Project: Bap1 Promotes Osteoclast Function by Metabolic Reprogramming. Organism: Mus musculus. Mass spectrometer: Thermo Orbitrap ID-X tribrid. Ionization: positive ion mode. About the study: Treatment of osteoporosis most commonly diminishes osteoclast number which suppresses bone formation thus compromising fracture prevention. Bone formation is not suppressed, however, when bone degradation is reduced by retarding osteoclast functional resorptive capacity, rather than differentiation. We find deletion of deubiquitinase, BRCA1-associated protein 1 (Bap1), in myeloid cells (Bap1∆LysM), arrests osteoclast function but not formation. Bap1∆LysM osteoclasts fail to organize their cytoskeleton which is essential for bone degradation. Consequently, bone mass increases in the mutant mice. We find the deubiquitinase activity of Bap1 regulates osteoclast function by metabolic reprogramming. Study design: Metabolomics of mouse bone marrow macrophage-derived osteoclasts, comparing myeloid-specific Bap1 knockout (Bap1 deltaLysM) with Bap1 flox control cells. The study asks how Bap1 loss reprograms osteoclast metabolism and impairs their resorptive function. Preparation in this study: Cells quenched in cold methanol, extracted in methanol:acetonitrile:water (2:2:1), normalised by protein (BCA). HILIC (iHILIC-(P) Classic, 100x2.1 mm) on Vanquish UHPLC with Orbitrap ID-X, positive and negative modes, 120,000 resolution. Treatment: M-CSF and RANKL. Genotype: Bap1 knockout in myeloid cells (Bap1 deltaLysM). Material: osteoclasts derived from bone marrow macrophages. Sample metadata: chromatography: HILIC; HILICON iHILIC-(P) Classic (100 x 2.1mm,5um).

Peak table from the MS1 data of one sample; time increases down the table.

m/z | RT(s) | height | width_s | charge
254.175 | 16 | 6.0e3 | 29 | -
209.128 | 16 | 5.8e3 | 21 | -
186.124 | 16 | 5.5e3 | 38 | -
117.102 | 16 | 5.2e3 | 21 | -
102.128 | 18 | 6.6e4 | 13 | -
185.092 | 18 | 1.2e4 | 36 | -
135.067 | 18 | 1.1e4 | 38 | -
248.170 | 18 | 1.0e4 | 32 | -
103.956 | 18 | 9.5e3 | 23 | -
152.107 | 18 | 9.3e3 | 40 | -
156.102 | 18 | 9.0e3 | 27 | -
296.186 | 18 | 7.8e3 | 32 | -
325.201 | 18 | 6.6e3 | 30 | -
229.143 | 18 | 6.6e3 | 17 | -
115.050 | 18 | 6.0e3 | 27 | -
123.117 | 18 | 5.8e3 | 9 | -
250.144 | 18 | 5.2e3 | 29 | -
252.159 | 18 | 5.1e3 | 10 | -
184.133 | 18 | 5.1e3 | 36 | -
198.185 | 18 | 4.9e3 | 32 | -
304.212 | 18 | 4.2e3 | 21 | -
114.066 | 20 | 1.2e5 | 15 | 1
194.084 | 20 | 1.8e4 | 15 | -
158.154 | 20 | 1.7e4 | 38 | -
98.060 | 20 | 1.0e4 | 38 | -
139.050 | 20 | 9.3e3 | 36 | -
199.180 | 20 | 8.1e3 | 38 | -
153.066 | 20 | 7.2e3 | 34 | -
344.228 | 20 | 7.0e3 | 34 | -
105.040 | 20 | 6.7e3 | 21 | -
388.254 | 20 | 6.1e3 | 23 | -
119.060 | 20 | 5.6e3 | 36 | -
270.170 | 20 | 4.7e3 | 29 | -
316.176 | 20 | 4.4e3 | 25 | -
175.148 | 20 | 4.2e3 | 13 | -
83.060 | 22 | 5.4e4 | 42 | -
143.082 | 22 | 1.2e4 | 43 | -
150.091 | 22 | 9.0e3 | 38 | -
187.108 | 22 | 8.1e3 | 27 | -
213.148 | 22 | 6.8e3 | 32 | -
154.086 | 22 | 6.7e3 | 36 | -
228.159 | 22 | 6.2e3 | 29 | -
214.253 | 22 | 5.7e3 | 29 | -
253.180 | 22 | 5.6e3 | 32 | -
151.112 | 22 | 5.3e3 | 34 | -
526.431 | 22 | 5.0e3 | 13 | -
213.095 | 22 | 3.9e3 | 29 | -
146.980 | 23 | 1.4e5 | 19 | -
105.045 | 23 | 6.9e4 | 8 | -
142.061 | 23 | 1.5e4 | 36 | -
254.140 | 23 | 5.1e3 | 27 | -
368.228 | 23 | 4.3e3 | 19 | -
208.127 | 25 | 1.3e4 | 34 | -
130.109 | 25 | 1.0e4 | 36 | -
129.066 | 25 | 9.1e3 | 25 | -
253.143 | 25 | 7.8e3 | 32 | -
369.188 | 25 | 5.1e3 | 21 | -
138.091 | 27 | 1.5e5 | 40 | -
136.062 | 27 | 7.1e4 | 23 | -
202.180 | 27 | 3.8e4 | 40 | -
116.143 | 27 | 2.4e4 | 38 | -
122.081 | 27 | 2.1e4 | 40 | -
93.045 | 27 | 2.0e4 | 40 | -
111.067 | 27 | 2.0e4 | 38 | -
90.055 | 27 | 1.9e4 | 50 | -
194.085 | 27 | 1.8e4 | 21 | -
190.107 | 27 | 1.7e4 | 36 | -
272.150 | 27 | 9.4e3 | 34 | -
197.117 | 27 | 8.7e3 | 34 | -
97.040 | 27 | 7.0e3 | 38 | -
285.170 | 27 | 6.4e3 | 32 | -
165.102 | 27 | 6.0e3 | 38 | -
189.113 | 27 | 5.5e3 | 17 | -
182.118 | 27 | 5.1e3 | 23 | -
273.134 | 27 | 5.0e3 | 25 | -
514.945 | 27 | 4.6e3 | 10 | -
162.128 | 27 | 4.6e3 | 15 | -
134.081 | 27 | 4.0e3 | 15 | -
192.102 | 27 | 3.7e3 | 11 | -
130.061 | 27 | 3.6e3 | 25 | -
178.123 | 29 | 1.3e4 | 40 | -
168.066 | 29 | 8.7e3 | 36 | -
223.133 | 29 | 5.5e3 | 11 | -
223.169 | 29 | 4.8e3 | 15 | -
82.048 | 29 | 4.6e3 | 21 | -
108.068 | 31 | 1.3e4 | 41 | -
262.238 | 31 | 5.6e3 | 29 | -
146.118 | 31 | 5.2e3 | 15 | -
255.120 | 31 | 5.2e3 | 21 | -
127.061 | 31 | 5.2e3 | 34 | -
220.133 | 31 | 4.0e3 | 19 | -
293.175 | 31 | 3.8e3 | 13 | -
102.128 | 33 | 6.9e4 | 21 | -
194.104 | 33 | 8.6e3 | 32 | -
432.238 | 33 | 8.4e3 | 38 | -
98.073 | 33 | 7.4e3 | 30 | -
432.259 | 33 | 6.2e3 | 25 | -
278.175 | 33 | 5.2e3 | 25 | -
573.912 | 33 | 5.0e3 | 15 | -
291.272 | 33 | 3.8e3 | 10 | -
